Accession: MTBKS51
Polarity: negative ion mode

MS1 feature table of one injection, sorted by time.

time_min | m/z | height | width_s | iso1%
11.70 | 297.161 | 1.7e1 | 8 | -
11.70 | 200.855 | 9.1e0 | 6 | -
11.72 | 170.832 | 1.6e1 | 6 | -
11.72 | 160.845 | 1.4e1 | 5 | -
11.73 | 137.011 | 2.9e1 | 5 | -
11.73 | 368.967 | 5.1e0 | 4 | -
11.73 | 165.867 | 4.1e0 | 5 | -
11.73 | 119.908 | 4.1e0 | 4 | -
11.74 | 163.845 | 6.3e0 | 6 | -
11.75 | 163.867 | 1.3e1 | 6 | -
11.75 | 311.170 | 1.1e1 | 5 | -
11.75 | 195.811 | 2.2e1 | 7 | -
11.75 | 197.850 | 8.8e0 | 3 | -
11.75 | 287.774 | 4.1e0 | 5 | -
11.75 | 201.857 | 4.1e0 | 5 | -
11.76 | 114.936 | 2.1e1 | 7 | -
11.76 | 125.926 | 1.8e1 | 9 | -
11.76 | 173.874 | 1.5e1 | 5 | -
11.76 | 216.855 | 1.1e1 | 7 | -
11.76 | 155.868 | 7.6e0 | 3 | -
11.77 | 112.982 | 1.0e1 | 4 | -
11.77 | 128.924 | 5.1e0 | 8 | -
11.78 | 225.807 | 4.1e0 | 4 | -
11.79 | 637.142 | 5.1e0 | 4 | -
11.81 | 102.944 | 1.8e1 | 4 | -
11.81 | 135.907 | 9.1e0 | 9 | -
11.82 | 162.837 | 1.9e1 | 6 | -
11.82 | 127.872 | 1.8e1 | 5 | -
11.83 | 297.154 | 2.2e1 | 3 | -
11.83 | 136.891 | 1.7e1 | 4 | -
11.83 | 118.995 | 9.1e0 | 6 | -
11.84 | 100.934 | 4.3e1 | 8 | -
11.85 | 199.849 | 1.8e1 | 9 | -
11.85 | 266.154 | 8.4e0 | 6 | -
11.85 | 180.866 | 4.3e0 | 7 | -
11.86 | 485.284 | 1.5e1 | 4 | -
11.86 | 143.867 | 9.1e0 | 4 | -
11.86 | 128.930 | 6.4e0 | 6 | -
11.87 | 216.861 | 1.6e1 | 3 | -
11.87 | 145.929 | 1.1e1 | 4 | -
11.87 | 189.869 | 7.1e0 | 4 | -
11.88 | 134.990 | 7.5e0 | 5 | -
11.89 | 112.985 | 1.2e1 | 5 | -
11.89 | 141.867 | 7.1e0 | 4 | -
11.90 | 137.007 | 3.1e1 | 8 | -
11.90 | 170.833 | 1.6e1 | 3 | -
11.90 | 113.922 | 9.1e0 | 4 | -
11.91 | 160.840 | 1.5e1 | 4 | -
11.91 | 112.989 | 1.4e1 | 6 | -
11.92 | 265.149 | 4.3e1 | 6 | -
11.92 | 125.875 | 3.0e1 | 6 | -
11.92 | 195.812 | 1.2e1 | 5 | -
11.92 | 189.858 | 7.1e0 | 4 | -
11.92 | 145.936 | 7.1e0 | 4 | -
11.92 | 405.271 | 1.7e1 | 6 | -
11.92 | 295.222 | 6.8e0 | 7 | -
11.93 | 485.278 | 1.2e1 | 5 | -
11.93 | 155.867 | 6.1e0 | 7 | -
11.93 | 104.932 | 5.1e0 | 5 | -
11.94 | 210.825 | 4.1e0 | 4 | -
11.95 | 168.837 | 8.5e0 | 3 | -
11.95 | 290.785 | 7.1e0 | 5 | -
11.95 | 118.995 | 6.1e0 | 11 | -
11.96 | 172.859 | 1.4e1 | 3 | -
11.96 | 175.876 | 5.1e0 | 5 | -
11.97 | 173.867 | 1.3e1 | 9 | -
11.97 | 112.985 | 8.1e0 | 5 | -
11.97 | 190.842 | 6.1e0 | 4 | -
11.98 | 207.839 | 9.1e0 | 8 | -
11.98 | 146.944 | 8.1e0 | 4 | -
11.99 | 134.895 | 3.4e1 | 21 | -
11.99 | 160.844 | 1.8e1 | 3 | -
12.02 | 144.920 | 1.8e1 | 5 | -
12.02 | 387.710 | 3.0e0 | 3 | -
12.03 | 195.810 | 1.2e1 | 7 | -
12.03 | 309.172 | 7.2e0 | 4 | -
12.04 | 162.981 | 8.9e0 | 6 | -
12.05 | 162.842 | 2.2e1 | 9 | -
12.05 | 162.987 | 1.1e1 | 7 | -
12.05 | 187.970 | 8.1e0 | 5 | -
12.05 | 199.799 | 6.7e0 | 7 | -
12.06 | 125.925 | 2.6e1 | 4 | -
12.06 | 134.987 | 1.1e1 | 4 | -
12.06 | 159.867 | 5.4e0 | 5 | -
12.07 | 145.930 | 1.0e1 | 3 | -
12.07 | 110.942 | 3.0e0 | 3 | -
12.08 | 218.869 | 1.1e1 | 5 | -
12.08 | 207.843 | 7.1e0 | 5 | -
12.08 | 486.293 | 6.1e0 | 4 | -
12.09 | 137.009 | 3.0e1 | 5 | -
12.09 | 197.811 | 1.5e1 | 4 | -
12.09 | 118.924 | 1.5e1 | 9 | -
12.10 | 180.864 | 5.1e0 | 4 | -
12.11 | 112.989 | 7.9e0 | 4 | -
12.12 | 200.858 | 1.1e1 | 4 | -
12.12 | 381.238 | 5.5e0 | 5 | -
12.12 | 129.870 | 4.1e0 | 7 | -
12.13 | 339.207 | 6.1e0 | 4 | -
12.13 | 160.844 | 1.7e1 | 3 | -
12.13 | 136.891 | 1.6e1 | 10 | -
12.13 | 476.182 | 5.1e0 | 5 | -
12.14 | 174.869 | 1.5e1 | 7 | -
12.15 | 127.871 | 1.9e1 | 7 | -
12.15 | 144.922 | 1.1e1 | 4 | -
12.15 | 135.893 | 8.3e0 | 5 | -
12.16 | 117.928 | 3.3e1 | 9 | -
12.16 | 216.856 | 1.6e1 | 5 | -
12.16 | 159.864 | 1.0e1 | 6 | -
12.16 | 113.922 | 8.4e0 | 3 | -
12.17 | 118.991 | 8.1e0 | 7 | -
12.18 | 172.861 | 1.5e1 | 5 | -
12.18 | 195.812 | 1.0e1 | 6 | -
12.18 | 215.872 | 7.1e0 | 4 | -
12.19 | 311.171 | 2.3e1 | 9 | -
12.19 | 405.269 | 2.0e1 | 4 | -
12.19 | 114.936 | 2.0e1 | 5 | -
12.19 | 199.807 | 1.5e1 | 5 | -
12.20 | 118.930 | 1.7e1 | 5 | -
12.20 | 207.837 | 8.1e0 | 4 | -
12.20 | 155.871 | 7.1e0 | 6 | -
12.23 | 272.786 | 1.4e1 | 9 | -
12.23 | 168.838 | 1.1e1 | 5 | -
12.23 | 145.933 | 8.4e0 | 3 | -
12.23 | 142.941 | 6.1e0 | 5 | -
12.23 | 123.900 | 6.1e0 | 7 | -
12.24 | 174.830 | 6.9e0 | 5 | -
12.24 | 162.985 | 1.1e1 | 7 | -
12.25 | 125.875 | 2.6e1 | 14 | -
12.25 | 141.871 | 6.1e0 | 4 | -
12.26 | 134.988 | 8.1e0 | 2 | -
12.26 | 173.863 | 7.1e0 | 5 | -
12.26 | 118.995 | 6.1e0 | 4 | -
12.27 | 137.007 | 2.8e1 | 7 | -
12.27 | 126.928 | 5.1e0 | 4 | -
12.27 | 182.859 | 4.1e0 | 5 | -
12.28 | 172.833 | 1.7e1 | 10 | -
12.29 | 200.852 | 1.5e1 | 6 | -
12.29 | 190.923 | 7.1e0 | 7 | -
12.30 | 100.933 | 3.6e1 | 5 | -
12.30 | 125.928 | 2.2e1 | 13 | -
12.30 | 118.993 | 9.7e0 | 7 | -
12.30 | 485.279 | 2.1e1 | 13 | -
12.31 | 199.853 | 2.1e1 | 7 | -
12.31 | 144.917 | 1.4e1 | 3 | -
12.31 | 141.866 | 6.1e0 | 5 | -
12.32 | 114.937 | 1.9e1 | 2 | -
12.32 | 170.833 | 1.8e1 | 5 | -
12.32 | 459.769 | 3.0e0 | 4 | -
12.33 | 168.834 | 1.3e1 | 5 | -
12.33 | 206.971 | 1.0e1 | 7 | -
12.33 | 128.928 | 5.1e0 | 3 | -
12.34 | 117.928 | 4.1e1 | 44 | -
12.34 | 272.792 | 1.1e1 | 5 | -
12.34 | 146.936 | 8.1e0 | 5 | -
12.34 | 178.978 | 7.1e0 | 6 | -
12.35 | 137.009 | 3.0e1 | 21 | -
12.35 | 311.166 | 2.8e1 | 9 | -
12.35 | 312.184 | 9.0e0 | 5 | -
12.35 | 405.273 | 1.5e1 | 4 | -
12.35 | 141.928 | 4.1e0 | 5 | -
12.37 | 125.872 | 2.4e1 | 9 | -
12.37 | 144.923 | 1.7e1 | 7 | -
12.37 | 172.859 | 1.3e1 | 5 | -
12.37 | 128.933 | 5.1e0 | 3 | -
12.39 | 197.865 | 8.0e0 | 3 | -
12.40 | 102.951 | 1.7e1 | 6 | -
12.40 | 160.849 | 1.5e1 | 9 | -
12.40 | 141.871 | 9.1e0 | 6 | -
12.41 | 136.893 | 1.8e1 | 6 | -
12.41 | 167.865 | 5.1e0 | 4 | -
12.41 | 143.987 | 5.1e0 | 6 | -
12.41 | 128.922 | 5.6e0 | 6 | -
12.44 | 134.993 | 6.1e0 | 4 | -
12.44 | 153.874 | 6.1e0 | 3 | -
12.45 | 162.838 | 1.7e1 | 5 | -
12.45 | 101.935 | 1.6e1 | 8 | -
12.46 | 162.982 | 1.3e1 | 6 | -
12.46 | 208.825 | 1.0e1 | 5 | -
12.47 | 311.168 | 3.9e1 | 6 | -
12.47 | 102.947 | 1.7e1 | 3 | -
12.47 | 486.281 | 1.0e1 | 3 | -
12.47 | 123.899 | 6.4e0 | 6 | -
12.47 | 158.942 | 3.0e0 | 4 | -
12.49 | 136.891 | 1.3e1 | 4 | -
12.50 | 134.987 | 9.5e0 | 3 | -
12.51 | 145.931 | 9.7e0 | 8 | -
12.52 | 170.836 | 1.6e1 | 4 | -
12.52 | 144.924 | 1.4e1 | 7 | -
12.52 | 200.853 | 1.3e1 | 7 | -
12.52 | 153.875 | 7.6e0 | 5 | -
12.52 | 134.892 | 3.8e1 | 10 | -
12.52 | 162.845 | 2.0e1 | 5 | -
12.52 | 542.741 | 8.0e0 | 5 | -
12.52 | 175.870 | 7.1e0 | 5 | -
12.53 | 216.857 | 1.4e1 | 5 | -
12.53 | 178.979 | 6.8e0 | 4 | -
12.53 | 406.293 | 5.0e0 | 4 | -
12.54 | 195.812 | 1.3e1 | 6 | -
12.55 | 101.935 | 1.4e1 | 9 | -
12.57 | 172.869 | 1.3e1 | 5 | -
12.57 | 114.938 | 1.8e1 | 5 | -
12.57 | 183.015 | 1.1e1 | 6 | -
12.57 | 162.985 | 1.1e1 | 5 | -
12.57 | 146.939 | 9.1e0 | 5 | -
12.57 | 113.925 | 9.1e0 | 10 | -
12.59 | 170.832 | 1.7e1 | 5 | -
12.60 | 127.870 | 1.3e1 | 6 | -
12.60 | 199.810 | 9.1e0 | 5 | -
12.61 | 172.834 | 1.3e1 | 4 | -
12.61 | 217.856 | 9.8e0 | 3 | -
12.61 | 890.493 | 3.0e0 | 5 | -
12.62 | 134.896 | 3.0e1 | 9 | -
12.62 | 187.845 | 6.1e0 | 7 | -
12.62 | 176.862 | 6.1e0 | 9 | -
12.63 | 714.182 | 3.0e0 | 4 | -
12.63 | 485.287 | 3.5e1 | 18 | 49
12.63 | 265.152 | 1.0e1 | 6 | -
12.64 | 144.920 | 1.5e1 | 5 | -
12.64 | 143.865 | 7.1e0 | 3 | -
12.64 | 153.863 | 5.1e0 | 7 | -
12.65 | 136.892 | 2.0e1 | 5 | -
12.65 | 207.837 | 1.0e1 | 4 | -
12.66 | 114.934 | 2.0e1 | 8 | -
12.66 | 161.867 | 9.9e0 | 6 | -
12.66 | 103.920 | 7.1e0 | 4 | -
12.67 | 208.822 | 7.1e0 | 6 | -
12.69 | 102.949 | 2.7e1 | 16 | -
12.69 | 195.814 | 1.3e1 | 4 | -
12.70 | 134.991 | 7.1e0 | 5 | -
12.71 | 199.848 | 2.4e1 | 3 | -
12.71 | 125.875 | 2.1e1 | 4 | -
12.73 | 217.856 | 8.1e0 | 3 | -
12.74 | 485.279 | 4.4e1 | 6 | -
12.74 | 113.924 | 7.1e0 | 4 | -
12.75 | 170.836 | 1.8e1 | 5 | -
12.75 | 128.929 | 8.1e0 | 6 | -
12.75 | 126.933 | 7.1e0 | 4 | -
12.76 | 159.870 | 1.1e1 | 8 | -
12.76 | 134.986 | 6.1e0 | 4 | -
12.77 | 136.895 | 2.3e1 | 8 | -
12.77 | 168.838 | 1.1e1 | 4 | -
12.78 | 160.847 | 1.0e1 | 4 | -
12.79 | 164.843 | 6.1e0 | 4 | -
12.80 | 112.987 | 1.1e1 | 5 | -
12.81 | 145.926 | 8.0e0 | 6 | -
12.81 | 191.846 | 4.1e0 | 3 | -
12.82 | 161.875 | 7.1e0 | 3 | -
12.82 | 310.189 | 4.1e0 | 4 | -
12.82 | 418.995 | 4.1e0 | 2 | -
12.83 | 102.942 | 2.1e1 | 3 | -
12.84 | 117.926 | 3.3e1 | 5 | -
12.84 | 114.933 | 2.0e1 | 4 | -
12.86 | 127.868 | 1.0e1 | 6 | -
12.86 | 312.177 | 1.0e1 | 5 | -
12.86 | 164.835 | 4.1e0 | 4 | -
12.87 | 206.971 | 1.3e1 | 6 | -
12.87 | 113.921 | 8.1e0 | 7 | -
12.88 | 114.937 | 2.4e1 | 7 | -
12.88 | 102.945 | 1.4e1 | 2 | -
12.88 | 542.717 | 8.1e0 | 4 | -
12.88 | 265.142 | 6.5e0 | 5 | -
12.90 | 174.826 | 1.2e1 | 4 | -
12.90 | 170.832 | 2.2e1 | 11 | -
12.90 | 146.941 | 1.5e1 | 3 | -
12.91 | 210.822 | 6.1e0 | 5 | -
12.91 | 153.868 | 5.1e0 | 3 | -
12.92 | 160.845 | 1.1e1 | 6 | -
12.94 | 325.196 | 8.1e0 | 3 | -
12.95 | 118.901 | 7.4e0 | 5 | -
12.95 | 201.849 | 5.9e0 | 7 | -
12.96 | 197.809 | 1.1e1 | 6 | -
12.96 | 163.863 | 8.1e0 | 4 | -
12.96 | 174.829 | 9.1e0 | 7 | -
12.96 | 103.918 | 4.1e0 | 4 | -
12.98 | 200.853 | 1.6e1 | 7 | -
12.98 | 169.887 | 9.6e0 | 3 | -
12.98 | 175.876 | 6.6e0 | 3 | -
12.98 | 138.880 | 4.1e0 | 6 | -
12.98 | 498.707 | 3.0e0 | 3 | -
12.99 | 168.841 | 1.6e1 | 7 | -
12.99 | 216.848 | 1.3e1 | 6 | -
12.99 | 299.252 | 7.1e0 | 5 | -
13.00 | 137.011 | 2.8e1 | 7 | -
13.00 | 405.261 | 1.9e1 | 7 | -
13.00 | 172.869 | 1.3e1 | 4 | -
13.00 | 265.149 | 7.1e0 | 4 | -
13.00 | 234.809 | 5.1e0 | 4 | -
13.01 | 102.947 | 2.2e1 | 11 | -
13.01 | 183.016 | 7.1e0 | 4 | -
13.01 | 353.209 | 7.1e0 | 4 | -
13.01 | 622.625 | 3.0e0 | 5 | -
13.02 | 199.802 | 9.7e0 | 5 | -
13.02 | 125.871 | 9.1e0 | 6 | -
13.02 | 279.160 | 5.1e0 | 5 | -
13.03 | 114.939 | 1.9e1 | 8 | -
13.03 | 206.976 | 8.1e0 | 5 | -
13.04 | 134.894 | 4.1e1 | 14 | -
13.04 | 137.008 | 2.4e1 | 14 | -
13.04 | 263.168 | 1.8e1 | 8 | -
13.04 | 120.905 | 4.1e0 | 8 | -
13.06 | 199.854 | 2.8e1 | 7 | -
13.06 | 113.927 | 1.2e1 | 5 | -
13.07 | 311.170 | 3.9e1 | 10 | -
13.07 | 405.270 | 2.4e1 | 4 | -
13.07 | 170.836 | 1.9e1 | 3 | -
13.07 | 114.932 | 2.5e1 | 5 | -
13.07 | 325.184 | 1.7e1 | 3 | -
13.07 | 201.861 | 7.1e0 | 4 | -
13.07 | 159.868 | 7.1e0 | 3 | -
13.07 | 164.835 | 6.1e0 | 3 | -
13.09 | 146.938 | 1.1e1 | 5 | -
13.09 | 234.832 | 8.1e0 | 4 | -
13.09 | 756.436 | 3.0e0 | 4 | -
13.10 | 168.843 | 1.1e1 | 5 | -
13.11 | 127.870 | 1.1e1 | 5 | -
13.12 | 136.889 | 1.9e1 | 4 | -
13.14 | 206.834 | 4.8e0 | 4 | -
13.15 | 144.920 | 2.2e1 | 8 | -
13.16 | 125.929 | 2.6e1 | 10 | -
13.17 | 117.928 | 4.1e1 | 38 | -
13.17 | 102.950 | 1.7e1 | 6 | -
13.17 | 188.858 | 8.1e0 | 2 | -
13.17 | 118.925 | 1.5e1 | 11 | -
13.18 | 199.852 | 3.1e1 | 10 | -
13.18 | 637.149 | 1.0e1 | 5 | -
13.19 | 144.925 | 2.2e1 | 5 | -
13.19 | 113.922 | 9.1e0 | 4 | -
13.19 | 132.925 | 3.0e0 | 4 | -
13.20 | 170.833 | 1.5e1 | 3 | -
13.21 | 160.845 | 1.5e1 | 4 | -
13.21 | 126.931 | 6.1e0 | 5 | -
13.22 | 172.835 | 1.2e1 | 3 | -
13.22 | 135.897 | 6.1e0 | 4 | -
13.23 | 129.935 | 5.2e0 | 6 | -
13.23 | 216.852 | 1.7e1 | 3 | -
13.23 | 153.871 | 9.1e0 | 5 | -
13.23 | 113.929 | 7.7e0 | 5 | -
13.23 | 713.182 | 7.1e0 | 8 | -
13.23 | 182.871 | 5.1e0 | 5 | -
13.25 | 263.166 | 2.2e1 | 4 | -
13.26 | 125.872 | 1.6e1 | 8 | -
13.26 | 101.929 | 1.3e1 | 4 | -
13.26 | 162.837 | 1.0e1 | 4 | -
13.26 | 465.315 | 7.1e0 | 3 | -
13.26 | 164.833 | 4.1e0 | 6 | -
13.26 | 141.934 | 4.1e0 | 7 | -
13.27 | 137.895 | 5.1e0 | 5 | -
13.28 | 170.836 | 2.0e1 | 20 | -
13.28 | 475.814 | 7.1e0 | 4 | -
13.28 | 169.887 | 5.6e0 | 3 | -
13.28 | 137.006 | 2.6e1 | 7 | -
13.28 | 160.839 | 1.0e1 | 4 | -
13.29 | 114.936 | 2.1e1 | 6 | -
13.29 | 197.858 | 8.9e0 | 9 | -
13.30 | 208.823 | 8.4e0 | 6 | -
13.32 | 174.864 | 1.4e1 | 10 | -
13.33 | 172.830 | 1.9e1 | 5 | -
13.33 | 101.934 | 1.7e1 | 3 | -
13.33 | 103.920 | 7.4e0 | 9 | -
13.33 | 118.898 | 7.0e0 | 6 | -
13.33 | 210.836 | 4.1e0 | 4 | -
13.34 | 325.186 | 1.3e1 | 3 | -
13.34 | 168.835 | 1.2e1 | 5 | -
13.34 | 114.934 | 1.9e1 | 6 | -
13.35 | 145.930 | 1.0e1 | 4 | -
13.36 | 125.875 | 1.0e1 | 7 | -
13.36 | 188.853 | 5.1e0 | 5 | -
13.36 | 401.800 | 5.1e0 | 3 | -
13.37 | 136.894 | 2.2e1 | 12 | -
13.37 | 486.296 | 2.1e1 | 3 | -
13.37 | 216.852 | 1.3e1 | 9 | -
13.37 | 174.829 | 9.8e0 | 4 | -
13.37 | 113.932 | 9.1e0 | 5 | -
13.38 | 183.013 | 7.1e0 | 5 | -
13.39 | 144.922 | 2.0e1 | 14 | -
13.39 | 208.827 | 1.1e1 | 5 | -
13.39 | 159.873 | 8.1e0 | 4 | -
13.39 | 113.927 | 1.1e1 | 5 | -
13.39 | 183.859 | 6.1e0 | 5 | -
13.40 | 134.989 | 5.1e0 | 6 | -
13.42 | 161.866 | 8.1e0 | 7 | -
13.45 | 118.925 | 1.5e1 | 4 | -
13.45 | 168.831 | 1.0e1 | 6 | -
13.45 | 210.822 | 4.8e0 | 6 | -
13.45 | 126.927 | 4.1e0 | 5 | -
13.46 | 405.275 | 1.7e1 | 5 | -
13.46 | 195.816 | 7.1e0 | 5 | -
13.46 | 283.781 | 4.1e0 | 5 | -
13.47 | 405.266 | 2.0e1 | 4 | -
13.47 | 178.976 | 7.1e0 | 4 | -
13.48 | 125.868 | 7.1e0 | 4 | -
13.49 | 486.291 | 2.3e1 | 7 | -
13.49 | 216.851 | 1.5e1 | 5 | -
13.49 | 113.924 | 1.2e1 | 16 | -
13.49 | 296.792 | 6.1e0 | 4 | -
13.50 | 125.930 | 2.7e1 | 18 | -
13.50 | 168.833 | 1.6e1 | 4 | -
13.50 | 118.930 | 1.1e1 | 3 | -
13.53 | 311.166 | 1.9e1 | 3 | -
13.53 | 146.943 | 6.3e0 | 4 | -
